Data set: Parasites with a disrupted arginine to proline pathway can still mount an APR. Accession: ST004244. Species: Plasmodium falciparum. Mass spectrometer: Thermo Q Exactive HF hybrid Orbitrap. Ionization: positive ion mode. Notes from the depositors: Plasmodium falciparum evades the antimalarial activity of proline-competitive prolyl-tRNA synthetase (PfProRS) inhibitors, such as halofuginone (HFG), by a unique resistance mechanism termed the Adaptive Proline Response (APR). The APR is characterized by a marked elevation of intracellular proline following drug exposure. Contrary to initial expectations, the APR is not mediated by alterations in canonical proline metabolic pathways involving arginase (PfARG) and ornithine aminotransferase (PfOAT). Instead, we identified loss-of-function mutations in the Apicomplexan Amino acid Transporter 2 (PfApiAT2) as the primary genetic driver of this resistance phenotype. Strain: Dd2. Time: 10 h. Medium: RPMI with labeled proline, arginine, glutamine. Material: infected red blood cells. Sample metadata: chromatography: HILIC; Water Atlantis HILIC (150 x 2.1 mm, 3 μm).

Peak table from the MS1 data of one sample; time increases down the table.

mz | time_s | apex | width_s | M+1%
125.986 | 884 | 1.4e6 | 3 | -
167.013 | 884 | 4.5e5 | 3 | -
199.188 | 885 | 5.5e5 | 7 | -
214.093 | 885 | 4.9e5 | 1 | -
125.986 | 885 | 1.4e6 | 1 | -
163.133 | 885 | 4.7e5 | 9 | -
196.169 | 885 | 2.9e6 | 3 | -
100.076 | 885 | 2.7e6 | 2 | -
118.086 | 885 | 1.1e6 | 5 | -
74.096 | 885 | 1.0e6 | 8 | -
172.133 | 885 | 9.4e5 | 4 | -
129.139 | 885 | 4.7e5 | 2 | -
130.159 | 886 | 8.0e5 | 3 | -
158.027 | 887 | 2.9e6 | 1 | -
130.159 | 887 | 7.9e5 | 1 | -
214.093 | 887 | 7.3e5 | 2 | -
196.169 | 887 | 2.9e6 | 3 | -
158.027 | 888 | 2.7e6 | 2 | -
141.958 | 888 | 1.4e6 | 2 | -
199.188 | 888 | 5.3e5 | 4 | -
216.085 | 889 | 1.6e6 | 5 | -
84.960 | 889 | 6.4e5 | 3 | -
158.027 | 889 | 2.8e6 | 3 | -
141.000 | 889 | 9.5e5 | 11 | -
129.139 | 889 | 4.6e5 | 2 | -
198.185 | 890 | 4.1e6 | 8 | 1
100.075 | 890 | 2.9e6 | 2 | -
196.169 | 890 | 2.9e6 | 5 | -
125.986 | 890 | 1.4e6 | 5 | -
172.133 | 890 | 1.0e6 | 4 | -
130.159 | 890 | 8.8e5 | 5 | -
167.013 | 890 | 4.8e5 | 14 | -
163.133 | 890 | 4.5e5 | 4 | -
199.188 | 890 | 5.5e5 | 6 | 7
231.116 | 891 | 8.5e5 | 36 | -
125.986 | 891 | 1.3e6 | 1 | -
118.065 | 892 | 5.7e5 | 8 | -
84.960 | 892 | 6.1e5 | 2 | -
158.027 | 892 | 2.6e6 | 7 | -
147.168 | 893 | 4.9e5 | 2 | 5
141.958 | 893 | 1.4e6 | 5 | -
216.085 | 893 | 1.4e6 | 1 | -
125.986 | 893 | 1.3e6 | 2 | -
130.159 | 893 | 8.0e5 | 1 | -
214.093 | 893 | 5.8e5 | 1 | -
129.139 | 894 | 4.4e5 | 5 | -
144.982 | 894 | 4.1e5 | 17 | -
100.075 | 894 | 2.8e6 | 1 | -
125.986 | 894 | 1.3e6 | 1 | -
172.133 | 894 | 9.2e5 | 3 | -
130.159 | 894 | 8.1e5 | 1 | -
216.085 | 894 | 1.4e6 | 1 | -
141.000 | 894 | 8.0e5 | 1 | -
84.960 | 894 | 6.0e5 | 3 | -
125.986 | 895 | 1.3e6 | 2 | -
163.133 | 895 | 4.4e5 | 4 | -
172.133 | 895 | 8.9e5 | 1 | -
199.188 | 895 | 5.5e5 | 3 | 7
216.085 | 896 | 1.5e6 | 3 | -
196.169 | 897 | 2.9e6 | 4 | -
100.075 | 897 | 2.8e6 | 2 | -
130.159 | 897 | 7.8e5 | 4 | -
141.000 | 897 | 8.6e5 | 4 | -
100.075 | 898 | 2.8e6 | 2 | 6
141.958 | 898 | 1.4e6 | 5 | -
172.133 | 898 | 9.5e5 | 2 | -
129.139 | 898 | 4.2e5 | 3 | -
158.027 | 898 | 2.0e6 | 2 | -
125.986 | 898 | 1.4e6 | 4 | -
199.188 | 898 | 5.3e5 | 5 | -
100.075 | 898 | 2.7e6 | 1 | -
118.065 | 898 | 5.7e5 | 5 | -
118.086 | 899 | 1.0e6 | 2 | -
130.159 | 899 | 7.7e5 | 2 | -
141.000 | 899 | 8.7e5 | 4 | -
158.027 | 899 | 2.3e6 | 2 | -
216.085 | 899 | 1.4e6 | 2 | -
198.185 | 900 | 4.0e6 | 5 | -
100.075 | 900 | 2.9e6 | 7 | -
118.065 | 900 | 6.0e5 | 7 | -
130.159 | 901 | 8.3e5 | 6 | -
147.168 | 901 | 5.0e5 | 5 | -
167.013 | 901 | 4.7e5 | 2 | -
125.986 | 901 | 1.4e6 | 4 | -
163.133 | 901 | 5.0e5 | 2 | -
129.139 | 901 | 4.0e5 | 1 | -
118.086 | 902 | 9.9e5 | 2 | -
84.960 | 902 | 6.4e5 | 7 | -
216.085 | 903 | 1.6e6 | 3 | -
199.189 | 903 | 4.8e5 | 1 | 8
118.086 | 903 | 1.0e6 | 2 | -
129.139 | 903 | 4.3e5 | 7 | -
196.169 | 904 | 2.8e6 | 2 | -
144.982 | 904 | 4.2e5 | 3 | -
158.027 | 904 | 2.7e6 | 4 | -
141.000 | 904 | 9.3e5 | 7 | -
199.188 | 905 | 5.5e5 | 3 | -
125.986 | 905 | 1.3e6 | 2 | -
158.027 | 906 | 2.6e6 | 2 | -
216.085 | 906 | 1.6e6 | 3 | -
84.960 | 906 | 6.3e5 | 3 | -
144.982 | 906 | 4.3e5 | 5 | -
196.169 | 906 | 3.0e6 | 3 | 1
100.075 | 906 | 3.0e6 | 3 | -
130.159 | 907 | 7.9e5 | 2 | -
147.168 | 907 | 5.1e5 | 3 | 7
118.086 | 907 | 1.1e6 | 3 | -
141.958 | 907 | 1.5e6 | 8 | -
118.065 | 907 | 5.8e5 | 7 | -
167.013 | 908 | 4.5e5 | 4 | -
84.960 | 908 | 5.8e5 | 2 | -
100.075 | 909 | 2.8e6 | 2 | -
172.133 | 909 | 9.3e5 | 2 | -
158.027 | 909 | 2.7e6 | 7 | -
216.085 | 909 | 1.5e6 | 2 | -
141.000 | 909 | 9.9e5 | 7 | -
147.168 | 910 | 4.8e5 | 2 | -
130.159 | 910 | 8.2e5 | 3 | -
100.076 | 910 | 2.5e6 | 1 | -
216.085 | 910 | 1.4e6 | 2 | -
129.139 | 911 | 4.4e5 | 3 | -
125.986 | 911 | 1.4e6 | 6 | -
74.096 | 911 | 1.1e6 | 13 | -
118.086 | 911 | 1.1e6 | 2 | -
130.159 | 911 | 8.4e5 | 3 | -
199.188 | 911 | 5.4e5 | 5 | 8
167.013 | 911 | 5.2e5 | 4 | -
196.169 | 911 | 2.9e6 | 6 | -
118.086 | 912 | 1.1e6 | 3 | -
144.982 | 912 | 4.2e5 | 3 | -
216.085 | 913 | 1.5e6 | 2 | -
84.960 | 914 | 6.3e5 | 5 | -
74.096 | 914 | 9.9e5 | 1 | -
163.133 | 914 | 4.7e5 | 11 | -
187.225 | 914 | 1.4e6 | 1 | -
130.159 | 915 | 7.5e5 | 1 | -
100.075 | 915 | 2.8e6 | 3 | -
158.027 | 916 | 2.5e6 | 1 | -
125.986 | 916 | 1.3e6 | 3 | -
144.982 | 916 | 4.2e5 | 3 | -
118.065 | 916 | 5.8e5 | 4 | -
216.085 | 917 | 1.6e6 | 4 | -
196.169 | 917 | 3.0e6 | 7 | -
100.076 | 917 | 2.9e6 | 2 | -
141.958 | 917 | 1.6e6 | 7 | -
172.133 | 917 | 1.1e6 | 2 | -
118.086 | 917 | 1.0e6 | 2 | -
74.096 | 917 | 9.8e5 | 4 | -
130.159 | 917 | 7.5e5 | 3 | -
158.027 | 918 | 2.6e6 | 2 | -
141.000 | 918 | 9.1e5 | 4 | -
100.075 | 918 | 2.7e6 | 2 | -
118.086 | 918 | 1.1e6 | 3 | -
144.982 | 918 | 4.3e5 | 7 | -
118.065 | 919 | 5.7e5 | 1 | -
198.185 | 919 | 4.0e6 | 3 | 13
163.133 | 919 | 5.0e5 | 3 | -
214.093 | 919 | 4.5e5 | 1 | -
130.159 | 919 | 7.8e5 | 3 | -
158.027 | 920 | 2.4e6 | 2 | -
100.076 | 921 | 2.8e6 | 1 | -
125.986 | 921 | 1.4e6 | 3 | -
118.086 | 921 | 1.1e6 | 1 | -
130.159 | 921 | 8.6e5 | 5 | -
163.133 | 922 | 4.0e5 | 1 | -
129.139 | 922 | 4.0e5 | 3 | -
206.152 | 923 | 4.0e5 | 6 | 30
163.133 | 923 | 4.7e5 | 5 | -
118.086 | 923 | 1.1e6 | 4 | -
84.960 | 923 | 6.4e5 | 8 | -
182.985 | 924 | 1.1e6 | 8 | -
167.013 | 924 | 5.0e5 | 11 | -
118.065 | 924 | 5.9e5 | 5 | -
199.188 | 924 | 5.7e5 | 7 | -
167.013 | 925 | 4.4e5 | 2 | -
196.169 | 925 | 3.0e6 | 5 | -
100.075 | 925 | 2.9e6 | 4 | -
125.986 | 925 | 1.4e6 | 4 | -
199.189 | 925 | 5.3e5 | 2 | -
206.152 | 926 | 5.0e5 | 2 | -
125.986 | 926 | 1.3e6 | 2 | -
130.159 | 926 | 8.0e5 | 2 | -
118.065 | 926 | 6.2e5 | 2 | -
196.169 | 926 | 2.9e6 | 6 | -
182.985 | 927 | 1.0e6 | 5 | -
158.027 | 928 | 2.9e6 | 3 | -
216.085 | 928 | 1.8e6 | 4 | -
118.086 | 928 | 1.1e6 | 3 | -
84.960 | 928 | 6.2e5 | 7 | -
118.065 | 928 | 6.0e5 | 2 | -
163.133 | 928 | 4.7e5 | 4 | -
74.096 | 928 | 1.0e6 | 9 | -
172.133 | 928 | 9.3e5 | 3 | -
130.159 | 928 | 7.6e5 | 3 | -
144.982 | 928 | 4.2e5 | 8 | -
199.188 | 928 | 5.4e5 | 3 | -
100.075 | 929 | 2.8e6 | 2 | -
118.086 | 929 | 1.1e6 | 5 | -
141.000 | 929 | 9.5e5 | 6 | -
141.958 | 930 | 1.5e6 | 9 | -
100.075 | 930 | 2.8e6 | 1 | -
187.225 | 930 | 1.3e6 | 2 | -
199.188 | 930 | 5.4e5 | 1 | -
74.096 | 931 | 9.5e5 | 1 | -
118.065 | 931 | 6.0e5 | 2 | -
130.159 | 932 | 8.1e5 | 7 | -
100.075 | 932 | 2.8e6 | 2 | -
125.986 | 932 | 1.3e6 | 4 | -
172.133 | 932 | 1.0e6 | 5 | -
199.188 | 932 | 5.1e5 | 2 | -
163.133 | 933 | 4.8e5 | 4 | -
141.000 | 934 | 8.4e5 | 4 | -
118.086 | 934 | 1.0e6 | 1 | -
147.168 | 934 | 4.4e5 | 4 | -
158.027 | 934 | 2.9e6 | 7 | -
216.085 | 934 | 1.7e6 | 14 | -
196.169 | 935 | 2.9e6 | 6 | -
118.086 | 935 | 1.1e6 | 2 | -
118.065 | 935 | 5.7e5 | 3 | -
100.075 | 935 | 2.9e6 | 3 | -
74.096 | 936 | 1.1e6 | 15 | -
84.960 | 936 | 5.9e5 | 3 | -
125.986 | 936 | 1.4e6 | 1 | -
167.013 | 936 | 4.5e5 | 15 | -
199.188 | 936 | 5.4e5 | 4 | -
100.075 | 936 | 2.9e6 | 1 | -
158.027 | 936 | 2.4e6 | 1 | -
172.133 | 936 | 9.3e5 | 2 | -
130.159 | 936 | 8.4e5 | 5 | -
141.000 | 937 | 8.7e5 | 2 | -
158.027 | 938 | 2.6e6 | 3 | -
84.960 | 938 | 6.0e5 | 2 | -
163.133 | 938 | 4.6e5 | 3 | -
141.958 | 938 | 1.6e6 | 14 | -
118.065 | 938 | 5.9e5 | 3 | -
125.986 | 939 | 1.3e6 | 3 | -
118.065 | 940 | 5.9e5 | 2 | -
125.986 | 940 | 1.3e6 | 2 | -
84.960 | 940 | 6.3e5 | 6 | -
141.000 | 940 | 8.1e5 | 2 | -
118.065 | 940 | 5.4e5 | 2 | -
199.188 | 941 | 5.6e5 | 5 | -
172.133 | 941 | 9.5e5 | 4 | -
163.133 | 941 | 4.5e5 | 5 | -
125.986 | 941 | 1.3e6 | 2 | -
130.159 | 941 | 7.6e5 | 3 | -
100.075 | 942 | 2.8e6 | 3 | -
158.027 | 943 | 2.3e6 | 2 | -
141.000 | 943 | 7.7e5 | 2 | -
187.225 | 944 | 1.6e6 | 2 | -
118.086 | 944 | 1.0e6 | 2 | -
118.065 | 944 | 6.1e5 | 7 | -
100.075 | 944 | 2.8e6 | 1 | -
125.986 | 944 | 1.3e6 | 2 | -
158.027 | 945 | 2.4e6 | 2 | -
141.000 | 945 | 8.7e5 | 2 | -
84.960 | 945 | 5.9e5 | 1 | -
196.169 | 946 | 3.0e6 | 14 | -
144.982 | 946 | 4.5e5 | 10 | -
158.027 | 946 | 2.5e6 | 2 | -
216.085 | 946 | 1.6e6 | 4 | -
100.075 | 946 | 2.9e6 | 2 | -
163.133 | 946 | 4.4e5 | 2 | -
187.225 | 946 | 1.6e6 | 1 | -
141.958 | 946 | 1.6e6 | 7 | -
125.986 | 946 | 1.4e6 | 2 | -
172.133 | 946 | 1.0e6 | 4 | -
147.168 | 946 | 4.2e5 | 3 | -
231.116 | 947 | 8.7e5 | 36 | -
84.960 | 947 | 6.1e5 | 1 | -
100.075 | 947 | 3.0e6 | 1 | -
118.086 | 947 | 1.1e6 | 2 | -
158.027 | 948 | 2.5e6 | 2 | -
147.168 | 949 | 4.0e5 | 3 | -
84.960 | 949 | 6.2e5 | 3 | -
216.085 | 949 | 1.6e6 | 2 | -
100.075 | 950 | 2.8e6 | 5 | -
74.096 | 950 | 1.0e6 | 8 | -
172.133 | 950 | 9.9e5 | 3 | -
125.986 | 950 | 1.3e6 | 3 | -
130.159 | 950 | 8.2e5 | 7 | -
163.133 | 950 | 4.6e5 | 4 | -
158.027 | 951 | 2.6e6 | 2 | -
216.085 | 951 | 1.6e6 | 1 | -
118.086 | 951 | 1.1e6 | 3 | -
158.027 | 951 | 2.4e6 | 1 | -
216.085 | 952 | 1.4e6 | 2 | -
118.065 | 952 | 5.8e5 | 2 | -
196.169 | 952 | 2.7e6 | 2 | -
141.958 | 952 | 1.5e6 | 2 | -
130.159 | 952 | 7.9e5 | 5 | -
84.960 | 952 | 6.3e5 | 2 | -
118.086 | 952 | 1.1e6 | 4 | -
172.133 | 952 | 1.0e6 | 2 | -
158.027 | 953 | 2.6e6 | 2 | -
84.960 | 953 | 6.0e5 | 2 | -
125.986 | 954 | 1.3e6 | 2 | -
163.133 | 954 | 4.4e5 | 4 | -
100.075 | 955 | 2.8e6 | 2 | -
118.065 | 955 | 5.8e5 | 3 | -
158.027 | 955 | 2.5e6 | 2 | -
216.085 | 955 | 1.5e6 | 2 | -
141.000 | 955 | 9.2e5 | 10 | -
231.116 | 955 | 8.8e5 | 2 | -
196.169 | 955 | 2.9e6 | 3 | -
118.086 | 955 | 1.1e6 | 2 | -
172.133 | 955 | 9.1e5 | 1 | -
130.159 | 956 | 7.7e5 | 1 | -
216.085 | 956 | 1.3e6 | 1 | -
125.986 | 957 | 1.3e6 | 2 | -
199.188 | 957 | 5.7e5 | 1 | -
158.027 | 957 | 2.7e6 | 2 | -
84.960 | 957 | 5.6e5 | 2 | -
118.065 | 958 | 6.0e5 | 4 | -
172.133 | 958 | 9.9e5 | 2 | -
